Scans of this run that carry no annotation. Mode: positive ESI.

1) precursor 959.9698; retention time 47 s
469.7680	11
480.4940	8
509.0558	10
610.7792	10
864.2252	8
943.9732	4
957.8365	7
958.0098	39
959.9645	100

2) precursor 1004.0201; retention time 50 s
360.7875	8
415.8831	8
510.0298	11
561.1418	9
565.9647	9
586.7459	11
616.7394	10
678.9769	10
847.9828	6
897.0923	9
902.9877	7
943.8551	8
943.9214	31
943.9955	100
944.9216	7
944.9965	30
962.9878	11
967.0822	7

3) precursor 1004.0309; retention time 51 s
80.0488	10
424.4588	10
427.8913	7
470.7224	6
791.9887	9
892.6943	4
902.9929	5
926.7182	3
943.9338	30
943.9910	100
944.5313	4
945.0063	20
945.6080	6

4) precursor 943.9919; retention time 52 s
261.8400	1
465.7484	1
631.0688	2
660.9309	2
780.9124	1
791.0079	1
840.2635	1
842.6976	2
843.7249	2
921.7851	2
943.9892	100

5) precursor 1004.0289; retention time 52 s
342.8181	2
490.8338	3
545.8976	6
545.9233	6
565.9592	4
644.0016	4
644.6794	3
646.0400	6
710.3329	3
775.9020	4
886.0920	5
943.8439	3
943.9947	100
944.7543	4
944.9965	27
945.1000	3
945.8982	3
945.9628	7

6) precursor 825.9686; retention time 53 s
245.8898	18
266.8850	9
295.1875	12
306.8578	12
309.9756	15
319.9092	8
357.9107	11
440.0563	9
470.9026	9
523.9476	9
557.9637	11
581.9307	9
622.0237	10
622.9636	14
693.9361	24
768.1633	12
779.5973	9
825.9722	100

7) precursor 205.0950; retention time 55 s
146.0425	20
147.0590	61
166.0958	28
170.0559	20
188.0676	100
188.9819	10
189.0711	41

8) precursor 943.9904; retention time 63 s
269.0495	6
295.9114	5
321.2442	4
327.2325	4
416.1434	4
424.4922	5
433.9558	2
454.9193	4
524.0733	3
565.9606	3
640.5839	3
677.9213	5
678.0012	5
678.9305	3
777.8132	2
901.9957	2
921.9349	3
943.9921	100

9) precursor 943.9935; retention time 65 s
239.1060	5
264.1330	4
442.4815	4
505.3589	4
545.9459	4
576.8095	6
594.9227	3
633.6123	4
714.7217	4
901.9850	4
929.1682	3
943.9970	100

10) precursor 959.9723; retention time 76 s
146.0714	8
406.9290	15
454.9460	10
480.3874	12
563.2448	6
563.9231	5
642.5399	3
675.0156	10
726.9265	9
733.9611	9
790.0120	7
825.9886	4
833.6276	8
867.0073	4
958.0125	19
959.9659	100

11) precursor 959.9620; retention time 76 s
230.9372	73
249.0683	73
351.9258	62
353.0133	61
414.4897	100
416.9234	79
467.9429	65
471.0515	92
487.9316	55
525.2216	65
694.9526	55
733.9472	58
769.9738	59
855.9163	71
881.1594	59
940.9562	71
943.9578	94
957.9808	65

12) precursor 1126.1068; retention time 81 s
146.0513	4
159.0946	6
170.0635	7
188.0683	70
189.0764	6
190.0736	6
205.0947	100
206.1045	11
265.1365	4
373.1438	5
514.9525	3
595.8141	4
677.9791	9
803.9962	6
921.8943	4
922.0032	32
923.0598	8
1122.7021	5

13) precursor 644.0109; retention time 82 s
410.0544	9
500.1390	7
545.0267	6
587.0474	6
644.0127	100

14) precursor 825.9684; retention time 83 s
206.0970	11
229.9248	8
232.9164	9
245.8905	25
247.8899	10
247.9344	13
263.9046	10
323.1515	9
355.9118	10
471.9490	9
486.9342	9
496.0005	9
581.9363	9
622.0263	28
623.0493	8
693.9355	11
695.9354	9
825.9700	100

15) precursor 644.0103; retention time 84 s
327.1617	23
332.0781	5
339.2137	21
440.8629	12
450.0364	12
500.9484	19
615.6868	14
644.0024	100

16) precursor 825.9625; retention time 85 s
238.9574	11
243.8904	14
245.8929	28
248.9049	12
309.9716	11
319.9348	10
337.9081	13
433.9449	13
469.9153	19
470.9132	10
471.9573	11
522.8922	15
561.9316	12
581.8608	15
583.9313	12
622.0286	25
693.9442	11
825.9666	100

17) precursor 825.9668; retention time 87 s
247.8858	7
247.9340	10
257.9564	8
263.9066	20
304.8737	14
311.1864	9
317.9031	10
319.9306	7
321.9114	8
375.9089	9
407.9044	7
452.8898	7
577.9908	14
581.9532	6
583.9399	6
659.2595	6
712.9619	7
825.9730	100

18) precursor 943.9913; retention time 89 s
264.7763	8
327.2264	5
361.6800	6
452.9806	8
474.6733	11
489.9177	6
510.8983	11
514.0268	11
621.9107	4
646.0218	8
677.9883	10
691.9256	6
789.9864	25
790.1419	10
940.7747	8
943.9829	100

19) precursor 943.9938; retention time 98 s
250.9175	3
324.2614	2
392.8352	3
481.0135	3
547.0226	2
607.5472	2
619.7966	2
644.0259	2
660.9005	3
789.9653	2
790.6093	3
809.3187	1
832.1019	1
903.9930	3
908.4063	1
943.9984	100

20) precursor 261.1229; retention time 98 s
233.1324	100
235.2220	35

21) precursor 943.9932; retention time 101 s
257.0996	3
279.9517	8
384.2104	3
424.4681	4
433.9426	5
545.9581	3
655.9862	2
677.9739	6
885.8979	3
902.0512	4
903.5143	5
903.9919	4
915.6017	5
943.9879	100

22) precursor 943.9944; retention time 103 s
313.7339	3
398.8038	3
400.2490	5
448.0592	3
503.1026	4
566.9428	3
790.0976	2
885.3959	3
902.0125	5
943.9943	100

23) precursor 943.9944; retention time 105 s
242.1209	2
453.9408	3
489.9016	4
507.0583	3
543.9650	5
620.0060	3
677.9774	1
740.2975	4
811.0624	2
815.6878	2
833.5284	1
884.5765	2
888.4183	4
902.0056	4
902.9987	5
943.9902	100

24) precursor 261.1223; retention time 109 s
101.0644	8
136.0734	10
198.1227	11
203.0828	10
221.0679	8
234.1131	9
251.1085	9
259.1476	10
261.1183	100

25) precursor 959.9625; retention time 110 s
317.0617	9
321.9227	11
339.2733	14
449.9205	9
459.9657	8
468.9782	12
480.5357	5
565.9746	9
670.7510	11
698.8322	9
703.3114	11
807.9600	8
922.9940	8
957.9633	24
958.0010	16
958.0406	15
959.9559	100

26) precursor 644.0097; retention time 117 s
300.8464	17
300.9950	4
368.9819	16
381.3889	6
385.2697	10
390.1272	14
606.9459	12
644.0179	100

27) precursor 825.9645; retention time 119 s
241.8990	17
245.8980	28
263.8997	13
283.1089	23
343.9630	12
356.9018	13
422.8946	16
449.9052	12
468.8862	15
469.9094	17
487.9421	23
561.9384	19
581.9396	35
583.9288	13
673.8914	13
693.9235	13
770.0157	14
825.9661	100

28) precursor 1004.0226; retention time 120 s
324.7365	5
389.1093	14
544.8167	11
639.9495	11
657.9720	16
720.0983	8
755.8703	10
893.3070	11
926.2164	11
943.8774	15
944.0045	100
945.0062	37

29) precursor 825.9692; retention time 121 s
245.8701	23
245.8895	15
263.1356	18
263.9056	19
268.8714	15
316.8199	19
317.0875	19
428.8496	18
434.7226	17
449.8921	14
450.9077	16
530.9888	13
569.4011	16
579.9612	15
581.9217	35
693.9551	18
695.9432	16
825.9739	100

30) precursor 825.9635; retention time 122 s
175.9770	11
181.9520	9
236.9568	12
264.8631	9
272.9308	8
299.9413	10
357.9026	18
359.8987	12
411.9447	11
434.9956	10
466.9634	8
470.9023	8
617.5310	15
629.3769	9
693.9364	8
695.9703	9
729.8975	8
825.9645	100

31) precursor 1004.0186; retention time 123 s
283.0978	9
482.7916	3
640.7777	9
645.0084	6
665.7919	4
677.9549	5
715.3438	8
720.7732	7
843.9863	7
924.0209	4
943.8326	8
943.9062	18
943.9902	100
944.9816	29
945.0459	5
945.8823	7
947.0164	9

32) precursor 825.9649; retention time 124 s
202.0808	10
215.9657	10
234.9678	9
243.9069	7
254.9205	10
263.8783	10
264.8895	9
268.8680	10
290.9227	11
376.9007	9
415.0828	7
443.9565	7
468.9127	8
501.0175	12
581.9227	9
693.9670	10
713.9349	8
825.9756	100

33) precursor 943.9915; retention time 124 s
195.0999	7
233.1240	8
368.9670	8
377.8802	7
413.8921	5
431.1684	6
452.8449	8
452.9453	5
500.1663	5
524.7546	5
535.5782	11
657.0311	10
677.9290	7
677.9811	12
713.8761	5
790.0091	5
902.0233	7
943.9880	100

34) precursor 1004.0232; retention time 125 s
195.0964	8
224.0393	11
250.7956	4
448.0334	7
470.9659	10
520.1301	10
547.8954	5
744.0898	3
757.1512	8
943.7842	5
943.8625	5
943.9877	100
944.9956	24
946.0007	12
955.9774	7
986.9724	8
1001.6215	4

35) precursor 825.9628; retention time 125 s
202.0844	10
299.9287	11
307.9038	12
316.0103	9
319.9263	11
320.9088	11
337.9398	7
356.8901	12
358.9031	11
415.0237	9
449.9156	15
469.9095	15
474.9164	9
489.2726	8
490.9153	7
581.9194	8
601.3836	9
825.9610	100

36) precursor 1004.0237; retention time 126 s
84.9100	12
306.8685	9
311.1183	12
403.9368	13
522.2130	5
640.9028	5
645.7480	5
648.4189	7
881.9522	9
902.0023	5
922.9711	4
926.7318	4
934.4618	7
943.9324	24
943.9943	100
944.0449	39
944.9772	19
945.6338	4

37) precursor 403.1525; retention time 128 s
147.0707	58
203.0469	15
241.1420	51
244.1315	100
267.1752	65
290.9228	56
298.1656	36
299.2041	84
304.1620	42
341.2581	32

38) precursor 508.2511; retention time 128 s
110.0369	7
110.0728	38
168.9452	8
172.9330	9
197.1186	9
210.0952	9
227.1102	19
228.1171	10
237.0342	9
237.0838	4
340.1911	8
392.0055	6
401.1780	9
419.2006	19
437.8748	11
452.7834	6
464.0188	7
508.2510	100

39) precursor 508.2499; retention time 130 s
110.0514	14
209.0994	10
227.1120	9
245.1546	11
263.1187	9
356.1120	5
391.1945	13
395.8457	6
449.8863	5
508.2543	100

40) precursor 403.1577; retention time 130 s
84.0817	16
227.0932	12
227.1224	14
244.1238	10
244.1339	14
272.2345	7
299.1987	18
349.6578	4
359.2405	7
382.1424	7
382.7952	3
391.2001	2
403.1563	100

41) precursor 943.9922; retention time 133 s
259.1105	7
357.1934	3
377.1765	5
378.2558	4
505.7554	4
539.2869	3
637.0604	8
791.2879	1
941.0403	6
943.9948	100

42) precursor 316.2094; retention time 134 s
102.0565	6
102.0853	6
103.0456	7
117.0719	8
128.1015	6
139.0273	9
149.0516	8
154.1526	8
173.1293	11
229.1477	5
231.1708	5
232.9824	5
239.0823	7
257.1025	6
297.2751	5
306.9986	7
309.0324	6
316.2087	100

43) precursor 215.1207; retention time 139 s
97.0634	13
181.1195	12
187.1221	14
215.1238	100

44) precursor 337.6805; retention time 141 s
115.0816	15
143.1174	48
143.1475	21
144.1171	13
171.1076	32
172.1180	15
182.0945	17
233.1264	20
244.1278	100
245.1347	20
245.1678	8
261.1735	9
268.1593	12
275.0403	13
289.1506	13
291.1240	15
319.1826	15
331.1190	10

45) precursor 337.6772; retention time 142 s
100.0761	22
130.0515	22
136.0641	25
143.1178	100
171.1085	82
233.1321	26
244.0943	18
244.1234	21
257.0704	17
261.1201	40
261.1653	13
272.1709	26

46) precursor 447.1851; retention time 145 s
167.0746	16
171.8673	6
235.1244	12
257.1259	17
266.1301	16
284.9242	12
286.1208	14
331.1998	19
412.0654	15
447.1857	100

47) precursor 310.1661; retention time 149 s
104.0518	100
105.0574	8
106.0383	4
116.0772	5
120.0793	5
129.0933	7
130.0856	4
147.1129	5
201.0909	6
217.1366	5
229.1062	4
238.1158	5
244.1671	56
245.1709	4
259.8721	4
271.9701	4
291.2594	4
297.2013	5

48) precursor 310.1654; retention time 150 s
84.0660	4
104.0517	100
105.0565	4
127.0595	5
130.0390	5
130.0685	6
147.1174	6
197.1321	7
203.1102	6
217.1295	5
219.1369	4
226.1324	5
244.1082	6
244.1665	41
245.1573	11
246.1121	5
270.0329	4
300.1633	4

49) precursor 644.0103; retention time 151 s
116.0700	9
217.1234	10
223.8844	9
226.1062	12
234.1279	12
235.1222	16
251.1354	11
306.9579	14
348.1516	11
364.1638	8
431.1771	13
441.1965	12
472.2635	16
500.9820	9
516.2127	10
641.8286	11
642.3383	14
644.0065	100

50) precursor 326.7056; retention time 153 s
169.1308	18
185.1604	36
186.1547	19
195.1369	23
197.1293	18
213.1248	16
213.1567	27
225.0624	20
229.1414	13
231.9697	10
234.0823	21
244.0888	14
244.1257	100
251.2481	14
269.1274	14
284.1901	13
285.2720	13
310.2068	34

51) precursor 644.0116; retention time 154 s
171.1070	20
198.1150	18
203.0844	12
211.1447	16
226.1143	12
240.0940	17
241.0773	18
269.0978	19
314.1414	18
357.1805	18
472.2290	46
472.2779	13
473.2354	26
525.2349	13
525.2697	12
541.2827	16
642.3438	35
644.0130	100

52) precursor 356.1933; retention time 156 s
106.0465	6
180.0212	5
181.8025	5
237.0696	7
271.1422	17
272.1410	8
277.0680	7
295.0778	5
296.9124	5
304.1775	7
354.1729	6
356.1915	100

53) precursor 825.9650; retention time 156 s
209.9225	18
244.8828	19
245.8996	26
263.8990	15
265.0974	15
355.9055	16
357.9014	17
379.9109	16
469.9333	18
471.9135	14
559.9243	16
581.9291	29
666.1368	14
693.9282	15
695.9661	16
734.3154	15
824.0291	16
825.9761	100

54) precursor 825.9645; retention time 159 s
243.8949	16
245.8875	42
247.8929	11
265.8983	9
329.2362	13
335.9080	15
357.9036	14
359.9011	10
470.8856	12
511.9312	13
561.9262	17
571.3003	10
579.9460	10
580.8755	23
693.9527	12
695.9385	17
711.9341	13
825.9590	100

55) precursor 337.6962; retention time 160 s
86.0801	18
86.0979	16
101.0731	12
147.0761	17
180.0289	12
185.1308	16
185.1651	100
186.1658	17
213.1207	13
213.1571	43
214.1572	15
215.1394	19
237.1147	30
244.0846	12
244.1262	24
266.1145	21
288.1646	17
334.1808	42

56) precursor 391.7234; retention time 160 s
86.0987	20
130.0437	12
147.0730	30
148.0690	18
149.0269	21
183.1367	16
187.0731	12
200.1384	100
201.1428	11
228.1324	10
240.1259	11
248.1270	29
252.1410	16
258.1078	13
261.1517	13
290.1727	19
308.1628	28
335.1643	11

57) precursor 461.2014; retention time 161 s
123.1196	9
133.0861	9
150.0535	18
157.0845	12
207.0915	10
211.1454	7
229.1526	100
235.1205	8
249.1165	9
251.1474	6
266.1151	9
294.9504	6
318.1523	7
364.1795	10
458.3019	6
459.0529	6
459.1862	13
461.1963	40

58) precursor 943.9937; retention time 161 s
328.9912	8
369.1729	11
372.2132	3
402.6844	13
433.9365	9
434.9444	7
483.7258	12
528.7877	3
552.2239	9
598.2576	7
842.3672	4
903.0152	8
909.2205	6
941.7666	4
943.9867	100
944.0045	97

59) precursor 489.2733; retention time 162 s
98.0634	14
116.0655	22
136.0860	13
183.1435	20
211.1428	53
212.1468	16
233.1271	24
234.1274	13
261.1233	42
277.2138	16
279.1296	26
301.1139	12
321.1101	12
380.1869	16
410.1573	11
460.8792	11
486.2703	12
489.2755	100

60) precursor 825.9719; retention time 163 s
228.9235	17
243.8769	17
245.1087	22
263.8892	20
270.0332	33
299.9849	20
311.9507	27
337.8938	48
339.8915	19
358.9325	21
362.8941	31
468.8973	18
513.2350	20
583.0571	17
583.9211	19
586.9145	20
695.9587	29
825.9688	100

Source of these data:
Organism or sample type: Staphylococcus aureus
Instrument: maXis
Sample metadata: material: bacterial isolate extract; extract: ethyl acetate/methanol 50/50, SPE Oasis HLB; clinical group: atopic dermatitis
Study: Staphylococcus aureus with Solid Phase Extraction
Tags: metabolomics, LC-MS
Repository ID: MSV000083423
